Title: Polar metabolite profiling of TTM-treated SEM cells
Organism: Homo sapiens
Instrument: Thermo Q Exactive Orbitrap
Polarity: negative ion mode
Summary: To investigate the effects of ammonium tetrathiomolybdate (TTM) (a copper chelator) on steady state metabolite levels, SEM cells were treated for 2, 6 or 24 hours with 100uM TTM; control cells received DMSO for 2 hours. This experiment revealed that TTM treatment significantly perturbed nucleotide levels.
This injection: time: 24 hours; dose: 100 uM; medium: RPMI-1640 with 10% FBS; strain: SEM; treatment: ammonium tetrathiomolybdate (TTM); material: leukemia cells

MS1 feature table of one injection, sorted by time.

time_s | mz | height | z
1046 | 328.925 | 6.7e5 | -
1047 | 166.054 | 1.1e6 | -
1047 | 396.969 | 4.7e5 | -
1047 | 314.885 | 2.6e5 | 1
1047 | 392.863 | 2.2e5 | -
1048 | 96.977 | 4.4e5 | -
1048 | 106.041 | 4.1e5 | -
1048 | 252.998 | 3.6e5 | -
1051 | 233.924 | 2.2e5 | -
1052 | 105.019 | 2.1e6 | -
1058 | 154.947 | 2.2e6 | -
1058 | 251.015 | 7.5e5 | -
1060 | 173.957 | 8.7e5 | -
1061 | 232.924 | 1.4e6 | -
1063 | 268.993 | 4.0e5 | -
1066 | 279.052 | 2.2e6 | -
1066 | 188.020 | 3.6e5 | -
1066 | 172.970 | 3.0e5 | -
1071 | 174.954 | 5.7e5 | -
1073 | 364.990 | 3.1e6 | 1
1073 | 279.052 | 2.7e6 | -
1073 | 257.981 | 6.4e5 | -
1073 | 396.969 | 3.8e5 | -
1073 | 166.044 | 2.2e5 | -
1073 | 217.035 | 2.1e5 | -
1075 | 105.019 | 2.2e6 | -
1075 | 138.019 | 1.2e6 | -
1075 | 88.988 | 1.1e6 | -
1075 | 293.051 | 2.3e5 | -
1075 | 324.057 | 2.1e5 | -
1077 | 204.913 | 2.6e5 | -
1078 | 106.041 | 3.9e5 | -
1083 | 254.919 | 2.0e5 | -
1084 | 153.997 | 3.4e6 | -
1084 | 257.981 | 2.0e5 | -
1087 | 244.905 | 3.0e5 | -
1087 | 310.877 | 2.6e5 | -
1088 | 128.010 | 2.1e5 | -
1089 | 146.966 | 3.8e5 | -
1089 | 279.052 | 3.5e5 | -
